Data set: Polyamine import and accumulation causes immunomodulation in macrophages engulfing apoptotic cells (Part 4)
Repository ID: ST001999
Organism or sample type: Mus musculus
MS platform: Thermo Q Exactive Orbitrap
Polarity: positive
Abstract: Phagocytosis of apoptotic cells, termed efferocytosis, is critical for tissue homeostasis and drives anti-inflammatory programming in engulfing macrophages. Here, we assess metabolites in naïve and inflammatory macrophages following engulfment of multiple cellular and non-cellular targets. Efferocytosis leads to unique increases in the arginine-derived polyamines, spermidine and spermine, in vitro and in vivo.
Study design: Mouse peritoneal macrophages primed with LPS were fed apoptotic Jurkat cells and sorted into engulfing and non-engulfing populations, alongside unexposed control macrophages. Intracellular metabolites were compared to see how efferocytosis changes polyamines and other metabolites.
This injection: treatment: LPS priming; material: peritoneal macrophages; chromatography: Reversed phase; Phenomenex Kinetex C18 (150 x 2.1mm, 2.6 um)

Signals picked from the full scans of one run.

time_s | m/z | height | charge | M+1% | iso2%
245 | 333.929 | 1.9e5 | - | - | -
245 | 142.086 | 1.6e5 | - | - | -
245 | 126.525 | 1.5e5 | - | - | -
245 | 96.961 | 4.6e5 | - | - | -
245 | 300.920 | 4.5e5 | - | - | -
245 | 91.007 | 1.9e5 | - | - | -
245 | 234.169 | 1.8e5 | - | - | -
245 | 267.042 | 1.8e5 | - | - | -
245 | 146.973 | 1.6e5 | - | - | -
245 | 111.016 | 1.6e5 | - | - | -
245 | 91.009 | 1.5e5 | - | - | -
245 | 97.040 | 1.5e5 | - | - | -
245 | 135.992 | 1.5e5 | - | - | -
245 | 124.051 | 1.2e5 | - | - | -
246 | 225.986 | 4.0e5 | - | - | -
246 | 172.996 | 3.2e5 | - | - | -
246 | 249.938 | 1.3e5 | - | - | -
246 | 87.005 | 2.4e5 | - | - | -
246 | 402.820 | 1.5e5 | - | - | -
246 | 167.486 | 3.0e5 | - | - | -
246 | 148.474 | 2.0e5 | - | - | -
246 | 167.991 | 1.5e5 | - | - | -
247 | 147.970 | 1.0e6 | - | - | -
247 | 97.969 | 8.4e5 | - | - | -
247 | 110.034 | 2.2e5 | - | - | -
247 | 113.036 | 1.9e5 | - | - | -
247 | 213.147 | 1.8e5 | - | - | -
247 | 206.938 | 1.8e5 | - | - | -
247 | 172.991 | 1.5e5 | - | - | -
247 | 110.037 | 1.4e5 | - | - | -
247 | 331.914 | 1.3e5 | - | - | -
247 | 179.991 | 1.2e5 | - | - | -
247 | 154.984 | 1.2e6 | - | - | -
247 | 153.011 | 1.0e6 | - | - | -
247 | 182.977 | 7.7e5 | - | - | -
247 | 96.961 | 6.1e5 | - | - | -
247 | 156.976 | 4.5e5 | - | - | -
247 | 159.965 | 4.5e5 | - | - | -
247 | 220.935 | 3.8e5 | - | - | -
247 | 113.960 | 2.7e5 | - | - | -
247 | 288.918 | 2.5e5 | - | - | -
247 | 297.916 | 2.4e5 | - | - | -
247 | 184.485 | 2.2e5 | - | - | -
247 | 130.050 | 1.1e5 | - | - | -
247 | 299.912 | 1.3e6 | - | - | -
247 | 167.982 | 7.1e5 | - | - | -
247 | 404.815 | 6.2e5 | - | - | -
247 | 232.998 | 6.0e5 | - | - | -
247 | 258.886 | 4.9e5 | - | - | -
247 | 173.988 | 4.2e5 | - | - | -
247 | 139.998 | 2.5e5 | - | - | -
247 | 316.914 | 2.4e5 | - | - | -
247 | 136.531 | 2.4e5 | - | - | -
247 | 235.972 | 2.1e5 | - | - | -
247 | 118.065 | 2.1e5 | - | - | -
247 | 119.037 | 1.8e5 | - | - | -
247 | 165.994 | 1.7e5 | - | - | -
247 | 160.965 | 1.5e5 | - | - | -
247 | 141.139 | 1.5e5 | - | - | -
247 | 245.993 | 2.8e5 | - | - | -
247 | 112.956 | 1.9e5 | - | - | -
247 | 154.486 | 1.8e5 | - | - | -
248 | 170.469 | 5.1e5 | - | - | -
248 | 197.000 | 4.3e5 | - | - | -
248 | 184.961 | 4.1e5 | - | - | -
248 | 175.012 | 4.0e5 | - | - | -
248 | 209.946 | 3.6e5 | - | - | -
248 | 201.983 | 3.1e5 | - | - | -
248 | 218.033 | 1.8e5 | - | - | -
248 | 142.086 | 1.6e5 | - | - | -
248 | 123.092 | 1.4e5 | - | - | -
248 | 111.537 | 1.3e5 | - | - | -
248 | 294.862 | 8.4e5 | - | - | -
248 | 182.978 | 7.0e5 | - | - | -
248 | 275.888 | 2.7e5 | - | - | -
248 | 214.003 | 2.5e5 | - | - | -
249 | 111.985 | 1.1e6 | - | - | -
249 | 349.017 | 7.1e5 | - | - | -
249 | 169.997 | 6.7e5 | - | - | -
249 | 303.883 | 5.6e5 | - | - | -
249 | 236.938 | 3.6e5 | - | - | -
249 | 277.965 | 3.5e5 | - | - | -
249 | 215.983 | 2.9e5 | - | - | -
249 | 187.959 | 2.9e5 | - | - | -
249 | 449.813 | 2.5e5 | - | - | -
249 | 199.978 | 2.3e5 | - | - | -
249 | 243.996 | 2.0e5 | - | - | -
249 | 293.854 | 1.9e5 | - | - | -
249 | 142.967 | 1.8e5 | - | - | -
249 | 332.922 | 1.5e5 | - | - | -
249 | 249.970 | 1.5e5 | - | - | -
249 | 170.977 | 1.3e5 | - | - | -
249 | 332.910 | 1.3e5 | - | - | -
249 | 122.964 | 1.3e5 | - | - | -
249 | 217.998 | 1.0e6 | - | - | -
249 | 210.488 | 3.6e5 | - | - | -
249 | 168.993 | 2.2e5 | - | - | -
249 | 114.519 | 1.6e5 | - | - | -
249 | 326.936 | 1.5e5 | - | - | -
249 | 247.467 | 1.5e5 | - | - | -
